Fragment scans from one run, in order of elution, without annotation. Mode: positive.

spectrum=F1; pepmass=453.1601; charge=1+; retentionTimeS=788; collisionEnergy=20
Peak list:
(40.961 19)
(45.033 29)
(103.924 6)
(105.142 6)
(134.970 29)
(137.149 6)
(180.214 6)
(196.047 27)
(222.877 6)
(233.172 26)
(247.209 6)
(269.702 6)
(282.270 7)
(311.261 24)
(312.088 16)
(318.114 16)
(344.187 24)
(394.200 6)
(395.144 14)
(406.264 6)
(420.038 8)
(424.241 6)
(453.164 100)

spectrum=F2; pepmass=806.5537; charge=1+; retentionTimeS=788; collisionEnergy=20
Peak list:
(110.104 19)
(113.096 12)
(146.979 59)
(184.070 100)
(185.074 16)
(263.229 27)
(285.106 17)
(375.160 12)
(380.979 19)
(389.253 12)
(438.203 20)
(491.244 20)
(527.938 11)
(576.495 22)
(577.504 17)
(586.285 20)
(586.597 16)
(603.529 11)
(605.548 21)
(622.550 12)
(624.501 17)
(703.155 12)
(779.092 24)
(801.412 15)
(804.544 18)
(804.651 12)
(804.948 14)
(806.552 78)

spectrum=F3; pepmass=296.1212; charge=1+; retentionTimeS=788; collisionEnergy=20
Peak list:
(45.036 100)
(80.925 12)
(113.921 12)
(129.072 59)
(155.104 44)
(156.136 73)
(171.115 52)
(173.025 12)
(178.211 12)
(217.161 12)
(239.021 38)
(255.039 12)
(274.136 12)

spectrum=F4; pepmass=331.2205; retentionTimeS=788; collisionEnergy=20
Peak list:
(48.032 14)
(81.068 72)
(105.065 52)
(108.101 56)
(126.055 58)
(159.041 73)
(198.143 14)
(200.856 83)
(241.946 100)
(242.227 14)
(255.203 53)
(261.068 53)
(273.078 14)
(283.019 64)
(287.137 66)
(302.060 30)
(304.191 14)

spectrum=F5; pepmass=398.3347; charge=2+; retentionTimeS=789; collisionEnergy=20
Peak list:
(43.053 76)
(45.033 84)
(57.069 52)
(60.081 20)
(61.039 97)
(65.959 5)
(71.083 32)
(86.095 16)
(108.078 43)
(119.045 6)
(121.064 41)
(148.511 34)
(184.071 100)
(211.094 25)
(250.250 14)
(262.246 52)
(264.266 17)
(264.288 11)
(265.270 30)
(271.147 30)
(297.275 73)
(306.169 22)
(318.104 94)
(319.111 36)
(340.228 19)
(392.121 29)
(400.376 19)
(496.242 20)

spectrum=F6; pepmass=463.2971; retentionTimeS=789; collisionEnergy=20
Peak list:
(74.903 6)
(82.073 24)
(148.923 18)
(160.990 6)
(181.974 6)
(254.956 54)
(267.173 6)
(269.890 20)
(295.191 27)
(305.229 19)
(329.311 6)
(354.043 6)
(385.393 6)
(404.198 20)
(408.672 6)
(414.229 7)
(420.039 27)
(428.993 6)
(434.529 6)
(437.861 6)
(455.968 6)
(456.485 6)
(463.294 100)

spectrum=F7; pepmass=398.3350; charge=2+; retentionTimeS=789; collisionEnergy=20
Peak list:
(41.037 16)
(42.046 5)
(43.892 5)
(45.034 57)
(57.069 100)
(59.048 20)
(63.729 5)
(69.069 36)
(71.085 26)
(124.998 55)
(147.078 20)
(155.957 12)
(161.078 33)
(165.089 39)
(174.130 20)
(179.247 5)
(183.099 16)
(184.071 80)
(185.215 6)
(201.036 10)
(264.264 9)
(271.144 37)
(290.929 12)
(318.104 47)
(320.480 10)
(359.219 6)
(389.282 18)
(505.345 15)

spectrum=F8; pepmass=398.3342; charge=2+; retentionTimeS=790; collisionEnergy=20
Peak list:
(41.039 31)
(43.053 60)
(45.032 46)
(55.053 25)
(67.655 9)
(69.069 17)
(71.085 52)
(89.056 7)
(91.051 31)
(119.085 11)
(124.997 17)
(151.904 15)
(166.093 18)
(177.107 23)
(184.072 76)
(247.203 16)
(249.133 24)
(262.253 22)
(263.256 22)
(264.270 10)
(265.270 23)
(271.150 33)
(272.152 20)
(318.102 100)
(319.106 22)
(319.188 22)
(479.334 13)
(572.575 18)

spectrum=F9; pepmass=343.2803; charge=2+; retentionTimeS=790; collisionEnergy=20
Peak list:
(44.513 13)
(56.049 51)
(57.068 70)
(66.243 13)
(67.053 46)
(72.258 13)
(79.799 13)
(81.068 39)
(82.243 13)
(85.025 100)
(86.692 13)
(91.053 55)
(96.870 13)
(100.502 13)
(108.770 13)
(127.279 13)
(141.922 14)
(161.054 54)
(165.331 13)
(166.980 13)
(177.164 45)
(184.071 54)
(189.054 27)
(264.264 97)
(265.249 52)
(265.266 44)
(266.134 32)
(339.443 42)

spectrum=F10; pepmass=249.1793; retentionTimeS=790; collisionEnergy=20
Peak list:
(66.941 28)
(118.034 28)
(147.021 100)
(163.167 28)
(182.177 28)
(192.799 28)

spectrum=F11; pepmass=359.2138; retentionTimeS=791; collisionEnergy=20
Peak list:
(58.923 87)
(122.065 22)
(124.997 80)
(146.981 64)
(155.145 76)
(192.070 45)
(235.803 16)
(245.157 16)
(263.711 16)
(278.171 65)
(279.066 100)
(279.173 60)
(280.235 75)
(341.103 16)
(359.215 42)

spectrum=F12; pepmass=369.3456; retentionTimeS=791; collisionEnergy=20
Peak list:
(41.948 12)
(55.054 64)
(56.909 12)
(57.068 77)
(61.039 55)
(72.998 12)
(84.098 12)
(105.067 100)
(124.998 68)
(137.059 31)
(137.130 57)
(143.083 60)
(147.115 51)
(163.145 51)
(167.093 12)
(171.040 40)
(196.153 12)
(204.068 80)
(212.922 12)
(215.176 47)
(227.128 44)
(228.882 12)
(235.832 12)
(306.152 12)
(320.794 12)
(350.950 12)
(351.345 49)
(369.349 25)

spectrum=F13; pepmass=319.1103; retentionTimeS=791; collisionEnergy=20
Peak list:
(51.929 21)
(55.016 100)
(99.850 21)
(100.934 21)
(141.013 21)
(203.050 76)
(237.159 52)
(247.862 21)
(256.890 21)
(287.182 21)
(316.747 21)

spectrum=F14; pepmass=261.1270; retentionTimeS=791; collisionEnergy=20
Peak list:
(93.068 41)
(103.051 16)
(115.011 6)
(167.215 6)
(167.866 6)
(207.889 6)
(219.069 17)
(220.223 18)
(250.108 6)
(252.795 6)
(261.126 100)

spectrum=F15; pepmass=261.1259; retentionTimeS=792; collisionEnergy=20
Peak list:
(83.951 5)
(119.083 31)
(145.965 16)
(153.986 5)
(175.996 16)
(230.122 5)
(237.975 11)
(261.126 100)

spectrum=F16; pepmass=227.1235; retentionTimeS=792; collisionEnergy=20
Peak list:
(42.908 16)
(45.042 100)
(53.056 16)
(83.058 55)
(115.139 16)
(128.062 40)
(132.047 16)
(133.147 16)
(155.847 16)

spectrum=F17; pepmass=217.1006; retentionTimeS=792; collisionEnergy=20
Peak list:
(78.880 22)
(100.967 80)
(150.103 100)
(161.131 88)
(198.130 22)

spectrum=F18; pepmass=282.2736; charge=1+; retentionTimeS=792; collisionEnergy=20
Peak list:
(45.032 82)
(58.925 18)
(69.032 100)
(69.098 18)
(108.009 18)
(114.007 49)
(133.100 63)
(135.075 73)
(138.895 18)
(187.229 18)
(193.157 82)
(209.187 49)
(213.090 67)
(220.829 18)
(256.059 18)

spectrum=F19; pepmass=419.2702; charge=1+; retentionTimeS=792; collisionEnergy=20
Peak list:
(57.947 3)
(80.946 13)
(123.042 14)
(129.949 3)
(135.115 17)
(139.005 12)
(160.060 12)
(183.010 3)
(187.093 13)
(194.021 18)
(219.071 9)
(222.776 3)
(234.174 3)
(249.845 3)
(263.977 3)
(274.001 11)
(336.948 13)
(342.269 11)
(361.167 8)
(416.132 15)
(419.270 100)

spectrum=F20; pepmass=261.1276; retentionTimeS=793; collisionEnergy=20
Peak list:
(64.978 17)
(67.082 17)
(74.892 17)
(78.984 100)
(124.076 17)
(148.113 17)
(261.129 89)

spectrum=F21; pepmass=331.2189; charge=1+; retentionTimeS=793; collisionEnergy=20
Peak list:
(61.038 58)
(68.941 36)
(117.925 10)
(175.032 45)
(176.148 55)
(193.120 66)
(201.962 10)
(209.052 56)
(218.084 49)
(270.185 10)
(331.221 100)

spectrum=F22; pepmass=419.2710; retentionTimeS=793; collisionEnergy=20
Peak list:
(53.000 29)
(56.897 8)
(57.069 46)
(71.077 8)
(79.093 8)
(120.893 8)
(154.971 40)
(157.011 26)
(185.074 19)
(189.198 8)
(211.220 8)
(215.139 28)
(222.081 38)
(222.143 36)
(225.107 8)
(339.694 8)
(341.245 40)
(359.130 41)
(370.201 17)
(371.224 21)
(396.362 8)
(409.318 36)
(419.272 100)

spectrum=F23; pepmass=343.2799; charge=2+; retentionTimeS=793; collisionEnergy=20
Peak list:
(45.061 30)
(45.895 8)
(47.210 8)
(51.918 8)
(58.063 29)
(61.039 86)
(72.654 8)
(83.078 8)
(86.092 43)
(89.115 23)
(101.671 8)
(127.325 8)
(166.059 24)
(173.654 8)
(178.194 8)
(184.071 100)
(191.144 26)
(207.977 8)
(228.518 8)
(240.586 8)
(257.677 8)
(264.273 20)
(270.234 8)
(272.103 8)
(283.259 23)
(289.692 8)
(291.299 8)
(292.728 8)

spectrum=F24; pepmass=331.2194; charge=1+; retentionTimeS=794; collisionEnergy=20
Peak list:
(109.103 100)
(109.941 30)
(138.067 30)
(190.012 30)
(222.870 30)
(255.903 30)
(302.161 30)
(306.300 30)
(318.725 30)

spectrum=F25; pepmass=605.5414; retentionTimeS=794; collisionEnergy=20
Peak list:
(55.054 64)
(67.053 94)
(164.896 32)
(212.996 14)
(220.992 14)
(222.134 14)
(230.958 14)
(253.756 14)
(260.940 59)
(278.874 20)
(285.077 14)
(310.922 14)
(325.132 70)
(330.168 14)
(331.216 50)
(349.838 14)
(356.436 14)
(438.192 50)
(484.762 14)
(521.383 14)
(523.345 14)
(525.540 14)
(605.538 100)

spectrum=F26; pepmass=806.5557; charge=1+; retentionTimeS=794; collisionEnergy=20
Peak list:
(137.132 35)
(146.980 88)
(154.129 35)
(164.920 37)
(181.023 75)
(184.073 81)
(305.239 24)
(337.273 26)
(398.057 24)
(502.318 45)
(552.342 26)
(598.543 20)
(619.526 43)
(621.532 16)
(623.493 62)
(624.499 44)
(625.513 30)
(627.578 19)
(737.721 23)
(747.482 35)
(748.478 19)
(750.574 18)
(781.602 21)
(782.544 24)
(786.580 22)
(786.649 16)
(804.542 33)
(806.555 100)

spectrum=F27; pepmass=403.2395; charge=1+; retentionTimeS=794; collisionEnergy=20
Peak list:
(42.964 6)
(83.062 6)
(124.123 27)
(143.919 6)
(160.823 6)
(203.027 6)
(237.972 34)
(257.916 6)
(287.731 6)
(289.689 6)
(297.230 6)
(322.136 12)
(334.293 6)
(351.021 6)
(351.987 6)
(361.122 6)
(370.701 6)
(370.779 6)
(403.242 100)

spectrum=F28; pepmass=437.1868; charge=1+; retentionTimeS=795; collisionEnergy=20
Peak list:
(53.037 7)
(55.056 6)
(68.996 2)
(72.015 2)
(86.094 2)
(143.925 2)
(145.097 3)
(175.136 2)
(181.003 7)
(238.761 2)
(259.114 6)
(265.038 7)
(269.000 8)
(270.037 4)
(286.049 2)
(296.123 5)
(303.112 6)
(317.021 2)
(324.105 5)
(326.767 2)
(340.292 5)
(346.039 2)
(371.256 5)
(394.474 2)
(415.836 6)
(437.185 100)

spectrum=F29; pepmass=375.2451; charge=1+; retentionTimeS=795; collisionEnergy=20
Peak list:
(83.099 2)
(92.972 2)
(173.174 2)
(177.808 2)
(211.949 2)
(254.001 2)
(258.889 2)
(276.831 2)
(283.820 2)
(296.123 76)
(296.145 9)
(297.130 4)
(297.846 4)
(306.917 2)
(335.852 2)
(373.016 8)
(375.245 100)

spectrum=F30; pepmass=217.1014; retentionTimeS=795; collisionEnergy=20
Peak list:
(70.028 16)
(112.968 100)
(141.002 64)
(182.080 16)

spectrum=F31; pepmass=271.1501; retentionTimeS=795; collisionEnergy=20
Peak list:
(43.054 85)
(48.955 17)
(98.867 17)
(109.046 17)
(148.848 17)
(148.959 17)
(149.935 38)
(151.870 17)
(166.006 17)
(189.098 17)
(229.154 100)
(255.200 17)

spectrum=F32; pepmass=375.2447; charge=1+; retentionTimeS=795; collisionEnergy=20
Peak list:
(69.069 8)
(72.086 9)
(93.069 7)
(111.038 8)
(163.109 4)
(164.927 5)
(211.032 9)
(296.122 100)
(297.126 20)
(311.280 9)
(314.184 5)
(375.246 86)

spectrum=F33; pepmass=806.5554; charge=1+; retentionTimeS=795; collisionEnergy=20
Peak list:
(108.086 25)
(162.955 33)
(184.071 18)
(320.957 18)
(339.287 10)
(365.225 18)
(367.810 11)
(375.196 26)
(453.991 31)
(503.328 18)
(564.432 15)
(601.514 25)
(602.525 20)
(604.516 21)
(619.516 19)
(621.466 18)
(624.491 18)
(625.510 31)
(625.567 22)
(626.583 24)
(706.472 15)
(714.210 15)
(749.499 52)
(750.561 14)
(761.487 19)
(770.341 25)
(800.937 26)
(806.552 100)

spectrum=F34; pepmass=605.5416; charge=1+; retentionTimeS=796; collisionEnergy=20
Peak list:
(57.071 51)
(71.100 59)
(107.111 11)
(121.097 13)
(178.963 11)
(191.932 11)
(266.968 43)
(272.886 11)
(274.855 11)
(319.893 11)
(368.091 11)
(390.973 11)
(403.876 11)
(425.893 11)
(431.043 28)
(459.391 11)
(497.917 11)
(497.980 11)
(499.293 11)
(592.225 13)
(603.672 14)
(603.721 22)
(605.540 100)

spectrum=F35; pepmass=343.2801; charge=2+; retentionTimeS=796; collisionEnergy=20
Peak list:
(48.331 7)
(48.930 7)
(57.070 74)
(59.999 7)
(67.051 57)
(71.083 42)
(78.279 7)
(84.012 7)
(85.247 7)
(86.096 50)
(88.726 7)
(97.577 7)
(101.998 7)
(109.345 7)
(137.064 7)
(138.581 7)
(146.242 7)
(161.561 7)
(168.704 7)
(176.921 7)
(184.070 49)
(184.100 29)
(200.255 7)
(208.016 7)
(219.807 7)
(264.262 100)
(265.273 26)
(303.110 22)

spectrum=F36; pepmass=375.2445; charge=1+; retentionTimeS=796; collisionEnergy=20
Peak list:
(40.961 5)
(57.069 5)
(100.001 1)
(131.124 1)
(159.891 1)
(172.032 4)
(182.874 3)
(203.146 3)
(211.037 4)
(232.980 2)
(243.138 1)
(296.121 33)
(297.122 5)
(300.216 1)
(304.784 1)
(308.886 1)
(347.415 3)
(359.142 1)
(371.715 1)
(375.245 100)

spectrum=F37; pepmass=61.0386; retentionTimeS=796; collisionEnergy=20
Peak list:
(40.964 100)
(42.608 100)
(49.068 100)
(56.760 100)

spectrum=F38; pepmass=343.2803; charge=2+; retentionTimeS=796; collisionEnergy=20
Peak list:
(43.053 68)
(57.068 64)
(57.926 12)
(60.079 87)
(89.652 12)
(122.390 12)
(124.120 52)
(124.998 37)
(136.084 61)
(147.914 12)
(166.061 73)
(177.607 12)
(184.071 99)
(189.053 71)
(218.149 55)
(233.693 12)
(254.558 12)
(257.434 12)
(264.264 100)
(271.854 12)
(282.273 65)
(290.918 12)
(315.082 12)
(376.320 12)
(430.303 39)
(442.927 12)
(508.437 12)
(547.139 12)

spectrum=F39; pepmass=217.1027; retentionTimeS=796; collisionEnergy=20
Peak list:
(55.054 92)
(88.966 42)
(105.066 100)
(147.009 19)
(178.950 19)

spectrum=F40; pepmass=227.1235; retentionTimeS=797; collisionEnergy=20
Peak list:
(45.033 100)
(53.040 76)
(54.910 18)
(175.806 18)

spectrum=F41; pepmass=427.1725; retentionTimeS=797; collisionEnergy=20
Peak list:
(57.069 69)
(60.089 15)
(73.025 97)
(105.067 67)
(116.059 72)
(119.085 64)
(121.062 95)
(163.014 93)
(164.927 46)
(182.042 33)
(190.126 43)
(190.145 30)
(197.125 87)
(206.834 15)
(209.130 52)
(223.904 15)
(243.761 15)
(248.208 61)
(267.125 100)
(286.049 15)
(318.944 15)
(328.178 67)
(348.220 66)
(378.124 15)
(403.055 44)
(416.404 15)
(427.179 41)

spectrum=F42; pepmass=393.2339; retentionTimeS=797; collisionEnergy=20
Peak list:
(42.042 27)
(50.800 5)
(55.352 5)
(57.070 15)
(62.011 5)
(69.069 21)
(71.071 25)
(71.083 39)
(86.095 35)
(88.056 5)
(90.419 5)
(90.575 5)
(96.444 5)
(110.030 5)
(124.999 67)
(125.746 7)
(155.008 20)
(184.070 100)
(202.154 23)
(215.138 25)
(236.232 24)
(237.241 19)
(264.264 46)
(265.270 23)
(266.141 5)
(318.923 10)
(388.316 8)

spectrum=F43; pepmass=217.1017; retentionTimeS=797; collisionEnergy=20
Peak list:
(44.049 75)
(109.990 20)
(115.099 20)
(124.955 100)
(153.096 20)

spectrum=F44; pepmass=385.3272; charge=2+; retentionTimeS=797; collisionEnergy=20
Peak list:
(55.054 68)
(56.048 27)
(57.069 100)
(65.508 10)
(78.691 10)
(107.069 51)
(107.632 10)
(136.047 32)
(145.101 35)
(162.021 45)
(184.070 59)
(186.858 46)
(206.143 10)
(208.814 10)
(239.303 10)
(264.266 97)
(266.272 41)
(314.876 10)
(331.122 50)
(339.150 34)
(409.022 10)
(459.331 10)
(469.390 10)
(479.372 10)
(613.134 10)
(655.689 10)
(657.489 10)
(660.854 10)

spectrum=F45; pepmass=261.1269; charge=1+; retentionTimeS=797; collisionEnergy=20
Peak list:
(45.033 28)
(50.000 22)
(51.940 33)
(66.082 5)
(166.035 5)
(195.925 17)
(237.970 21)
(257.939 5)
(261.129 100)

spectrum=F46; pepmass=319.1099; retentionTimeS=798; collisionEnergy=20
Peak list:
(76.037 16)
(91.053 39)
(99.978 58)
(134.073 100)
(203.072 16)
(263.145 82)
(313.112 88)

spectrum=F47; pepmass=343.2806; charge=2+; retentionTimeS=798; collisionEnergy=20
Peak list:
(46.862 12)
(52.775 12)
(54.056 53)
(54.935 39)
(55.053 71)
(71.071 50)
(89.227 12)
(93.006 12)
(104.335 12)
(109.087 100)
(124.997 96)
(125.095 42)
(131.010 12)
(133.083 29)
(139.133 12)
(155.408 12)
(161.182 12)
(177.787 12)
(184.069 88)
(186.479 12)
(248.183 12)
(263.814 17)
(264.153 90)
(265.268 32)
(266.251 61)
(283.280 36)
(302.155 33)
(304.158 15)

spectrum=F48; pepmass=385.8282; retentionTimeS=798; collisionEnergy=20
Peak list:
(43.054 90)
(57.051 54)
(83.019 66)
(120.009 67)
(184.064 43)
(203.139 69)
(212.262 15)
(218.983 15)
(239.051 75)
(251.310 41)
(262.248 41)
(262.881 28)
(264.032 46)
(264.275 100)
(313.666 15)
(338.340 20)
(370.271 77)
(372.998 15)

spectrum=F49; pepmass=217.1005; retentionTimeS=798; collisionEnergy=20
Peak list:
(51.021 100)
(53.038 89)
(57.284 19)
(60.379 19)
(64.265 19)
(64.727 19)
(80.215 19)
(94.530 19)
(102.211 19)
(103.601 19)
(134.511 19)
(158.238 19)
(215.088 19)

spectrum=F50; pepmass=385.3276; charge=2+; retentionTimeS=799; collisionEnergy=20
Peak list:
(41.194 12)
(44.687 12)
(47.502 12)
(62.084 12)
(66.753 12)
(111.097 58)
(133.133 12)
(142.931 12)
(165.822 12)
(167.549 12)
(178.158 33)
(184.071 100)
(186.085 12)
(198.099 75)
(236.233 68)
(237.237 49)
(246.912 12)
(261.424 12)
(261.945 29)
(262.984 75)
(264.030 43)
(264.255 81)
(264.279 14)
(271.201 39)
(286.538 12)
(287.217 31)
(327.198 40)
(346.211 35)

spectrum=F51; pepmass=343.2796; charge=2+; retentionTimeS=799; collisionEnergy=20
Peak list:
(43.053 41)
(44.049 57)
(56.313 9)
(57.068 30)
(61.038 53)
(62.018 9)
(67.053 100)
(73.393 9)
(95.087 51)
(107.877 9)
(122.279 9)
(122.613 9)
(124.977 9)
(126.419 9)
(138.165 9)
(159.617 9)
(164.910 9)
(166.059 45)
(184.071 75)
(207.370 9)
(223.904 9)
(264.158 37)
(264.265 23)
(274.931 9)
(281.211 31)
(329.682 9)
(345.110 27)
(352.743 9)

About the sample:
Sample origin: Homo sapiens
Instrument: Bruker TIMS tof MS
Run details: extract: FASP filtrate; material: urine; chromatography: Reversed phase; Bruker Intensity Solo 1.8 C18-2 (2.1 × 100 mm 1.8 μm 90 Å); sample source: Urine; factor: Metabolite peak Area
Project: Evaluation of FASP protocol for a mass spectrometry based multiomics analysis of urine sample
